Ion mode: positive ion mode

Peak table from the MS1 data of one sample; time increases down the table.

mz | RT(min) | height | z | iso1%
188.016 | 35.58 | 1.9e4 | - | -
610.296 | 35.58 | 1.5e4 | - | -
315.092 | 35.62 | 2.1e4 | - | -
812.419 | 35.62 | 1.1e4 | - | -
1120.650 | 35.62 | 5.6e3 | - | -
382.029 | 35.69 | 2.3e4 | - | -
315.093 | 35.69 | 2.2e4 | - | -
380.037 | 35.69 | 1.5e4 | - | -
811.902 | 35.69 | 1.1e4 | - | -
249.206 | 35.72 | 1.9e4 | - | -
309.997 | 35.72 | 1.6e4 | - | -
143.118 | 35.72 | 1.3e4 | - | -
541.615 | 35.72 | 1.1e4 | - | -
117.590 | 35.72 | 1.1e4 | - | -
1124.722 | 35.72 | 8.8e3 | - | -
811.440 | 35.72 | 6.3e3 | - | -
304.644 | 35.75 | 1.1e4 | - | -
540.622 | 35.75 | 1.0e4 | - | -
609.235 | 35.75 | 9.2e3 | - | -
818.913 | 35.79 | 1.1e4 | - | -
188.021 | 35.82 | 1.4e4 | - | -
188.016 | 35.89 | 1.9e4 | - | -
405.447 | 35.89 | 9.8e3 | - | -
117.591 | 35.89 | 4.4e3 | - | -
1120.648 | 35.93 | 9.9e3 | - | -
810.954 | 35.93 | 7.7e3 | - | -
727.329 | 35.96 | 7.4e3 | - | -
1102.740 | 35.99 | 7.9e3 | - | -
189.019 | 35.99 | 7.9e3 | - | -
117.590 | 36.03 | 1.2e4 | - | -
843.453 | 36.06 | 9.9e3 | - | -
540.938 | 36.10 | 1.3e4 | - | -
463.130 | 36.10 | 8.6e3 | - | -
1104.704 | 36.13 | 1.2e4 | - | -
545.943 | 36.13 | 1.0e4 | - | -
223.496 | 36.13 | 9.9e3 | - | -
304.646 | 36.13 | 7.7e3 | - | -
611.277 | 36.13 | 7.2e3 | - | -
551.351 | 36.23 | 3.2e4 | - | -
189.015 | 36.23 | 1.4e4 | - | -
728.366 | 36.23 | 9.0e3 | - | -
540.622 | 36.23 | 6.9e3 | - | -
381.027 | 36.23 | 5.0e3 | - | -
315.093 | 36.27 | 2.4e4 | - | -
143.118 | 36.27 | 1.2e4 | - | -
1119.768 | 36.27 | 7.7e3 | - | -
540.927 | 36.33 | 9.3e3 | - | -
610.211 | 36.33 | 9.1e3 | - | -
315.086 | 36.33 | 6.1e3 | - | -
381.035 | 36.37 | 2.8e4 | - | -
382.029 | 36.37 | 2.4e4 | - | -
309.997 | 36.37 | 1.7e4 | - | -
404.204 | 36.40 | 3.4e4 | - | -
267.235 | 36.40 | 2.6e4 | - | -
469.361 | 36.43 | 7.2e3 | - | -
1124.722 | 36.43 | 6.4e3 | - | -
1132.737 | 36.46 | 2.0e4 | - | -
610.274 | 36.46 | 1.8e4 | - | -
280.247 | 36.46 | 1.1e4 | - | -
811.874 | 36.46 | 7.5e3 | - | -
764.207 | 36.49 | 2.2e4 | - | -
378.043 | 36.49 | 2.1e4 | - | -
418.222 | 36.49 | 2.0e4 | - | -
621.353 | 36.52 | 2.5e4 | - | -
387.170 | 36.52 | 2.5e4 | - | -
271.188 | 36.52 | 2.2e4 | - | -
432.238 | 36.52 | 1.8e4 | - | -
610.295 | 36.52 | 1.6e4 | - | -
188.020 | 36.52 | 1.5e4 | - | -
266.228 | 36.55 | 3.3e4 | - | -
249.204 | 36.55 | 2.6e4 | - | -
315.093 | 36.55 | 2.2e4 | - | -
280.248 | 36.55 | 1.9e4 | - | -
404.211 | 36.55 | 1.4e4 | - | -
188.021 | 36.55 | 9.3e3 | - | -
235.174 | 36.55 | 8.7e3 | - | -
380.038 | 36.57 | 1.7e4 | - | -
249.202 | 36.57 | 1.5e4 | - | -
379.043 | 36.57 | 1.1e4 | - | -
117.590 | 36.60 | 1.2e4 | - | -
250.209 | 36.63 | 1.9e4 | - | -
253.093 | 36.68 | 2.1e4 | - | -
495.113 | 36.68 | 2.1e4 | - | -
253.073 | 36.68 | 1.8e4 | - | -
253.101 | 36.68 | 1.5e4 | - | -
126.543 | 36.71 | 3.6e4 | - | -
381.035 | 36.71 | 3.3e4 | - | -
127.043 | 36.74 | 2.8e4 | - | -
126.544 | 36.74 | 2.4e4 | - | -
308.000 | 36.77 | 2.9e4 | - | -
127.045 | 36.77 | 1.9e4 | - | -
188.019 | 36.82 | 2.2e4 | - | -
309.997 | 36.82 | 1.6e4 | - | -
143.118 | 36.82 | 1.4e4 | - | -
1124.600 | 36.85 | 2.1e4 | - | -
223.494 | 36.88 | 1.7e4 | - | -
610.295 | 36.88 | 1.2e4 | - | -
727.329 | 36.88 | 9.8e3 | - | -
812.416 | 36.91 | 1.7e4 | - | -
811.878 | 36.91 | 1.1e4 | - | -
382.029 | 36.94 | 2.1e4 | - | -
188.016 | 36.96 | 2.0e4 | - | -
518.339 | 36.96 | 1.0e4 | - | -
380.036 | 37.02 | 1.7e4 | - | -
641.270 | 37.02 | 1.7e4 | - | -
304.645 | 37.02 | 9.6e3 | - | -
810.452 | 37.02 | 8.5e3 | - | -
405.196 | 37.05 | 1.4e4 | - | -
818.913 | 37.05 | 1.3e4 | - | -
610.274 | 37.08 | 2.4e4 | - | -
470.357 | 37.14 | 3.5e4 | - | -
492.452 | 37.14 | 1.7e4 | - | -
315.093 | 37.14 | 1.6e4 | - | -
189.015 | 37.14 | 1.4e4 | - | -
117.590 | 37.14 | 1.2e4 | - | -
389.111 | 37.14 | 1.1e4 | - | -
609.234 | 37.17 | 9.0e3 | - | -
476.262 | 37.23 | 3.2e4 | 1 | 28
380.038 | 37.23 | 1.4e4 | - | -
610.211 | 37.23 | 1.2e4 | - | -
559.363 | 37.23 | 9.2e3 | - | -
117.590 | 37.23 | 9.1e3 | - | -
469.339 | 37.25 | 1.3e4 | - | -
341.250 | 37.25 | 1.0e4 | - | -
345.282 | 37.25 | 7.2e3 | - | -
607.264 | 37.28 | 1.2e4 | - | -
551.331 | 37.28 | 9.6e3 | - | -
304.645 | 37.28 | 7.7e3 | - | -
253.089 | 37.28 | 5.9e3 | - | -
540.956 | 37.31 | 5.1e3 | - | -
381.035 | 37.34 | 3.3e4 | - | -
309.997 | 37.34 | 1.8e4 | - | -
810.452 | 37.34 | 9.7e3 | - | -
469.348 | 37.34 | 9.4e3 | - | -
378.017 | 37.34 | 6.6e3 | - | -
249.206 | 37.37 | 2.3e4 | - | -
188.019 | 37.40 | 2.0e4 | - | -
304.646 | 37.40 | 9.9e3 | - | -
143.117 | 37.40 | 8.1e3 | - | -
266.235 | 37.40 | 5.2e3 | - | -
188.016 | 37.46 | 1.9e4 | - | -
315.093 | 37.46 | 1.9e4 | - | -
117.589 | 37.49 | 1.5e4 | - | -
405.209 | 37.49 | 9.6e3 | - | -
391.284 | 37.52 | 6.0e3 | - | -
541.614 | 37.55 | 1.5e4 | - | -
259.159 | 37.55 | 1.5e4 | - | -
254.089 | 37.55 | 1.4e4 | - | -
259.162 | 37.58 | 2.4e4 | - | -
259.157 | 37.58 | 2.2e4 | - | -
1126.596 | 37.58 | 1.7e4 | - | -
380.038 | 37.58 | 1.6e4 | - | -
235.173 | 37.58 | 7.2e3 | - | -
727.330 | 37.61 | 1.3e4 | - | -
727.348 | 37.61 | 1.2e4 | - | -
726.377 | 37.61 | 1.2e4 | - | -
812.418 | 37.64 | 1.3e4 | - | -
304.645 | 37.64 | 8.8e3 | - | -
551.351 | 37.67 | 3.3e4 | 2 | 65
382.029 | 37.67 | 3.0e4 | - | -
188.019 | 37.67 | 2.0e4 | - | -
253.088 | 37.67 | 1.1e4 | - | -
540.938 | 37.67 | 1.1e4 | - | -
1118.764 | 37.67 | 9.6e3 | - | -
380.022 | 37.70 | 2.5e4 | - | -
610.305 | 37.70 | 1.2e4 | - | -
1101.763 | 37.70 | 8.9e3 | - | -
235.186 | 37.70 | 7.6e3 | - | -
599.409 | 37.73 | 2.7e4 | - | -
189.018 | 37.73 | 1.4e4 | - | -
551.332 | 37.73 | 7.4e3 | - | -
381.035 | 37.76 | 3.2e4 | - | -
1121.730 | 37.79 | 1.6e4 | - | -
540.956 | 37.83 | 6.4e3 | - | -
541.274 | 37.86 | 1.4e4 | - | -
304.645 | 37.86 | 8.2e3 | - | -
223.495 | 37.89 | 1.1e4 | - | -
309.997 | 37.93 | 2.0e4 | - | -
561.841 | 37.93 | 9.4e3 | - | -
189.018 | 37.93 | 8.9e3 | - | -
811.442 | 37.96 | 1.2e4 | - | -
143.118 | 37.96 | 1.1e4 | - | -
117.590 | 37.96 | 9.7e3 | - | -
495.113 | 37.96 | 9.5e3 | - | -
1119.765 | 37.96 | 7.0e3 | - | -
378.018 | 37.96 | 5.7e3 | - | -
381.035 | 37.99 | 3.4e4 | - | -
249.206 | 37.99 | 2.4e4 | - | -
726.389 | 37.99 | 6.1e3 | - | -
308.000 | 38.03 | 1.6e4 | - | -
327.271 | 38.03 | 1.3e4 | - | -
376.022 | 38.03 | 6.2e3 | - | -
1104.706 | 38.06 | 1.2e4 | - | -
254.089 | 38.06 | 1.1e4 | - | -
595.288 | 38.09 | 1.8e4 | - | -
1101.765 | 38.09 | 6.5e3 | - | -
679.389 | 38.13 | 1.5e4 | - | -
540.622 | 38.13 | 9.8e3 | - | -
143.117 | 38.13 | 8.7e3 | - | -
308.000 | 38.20 | 1.7e4 | - | -
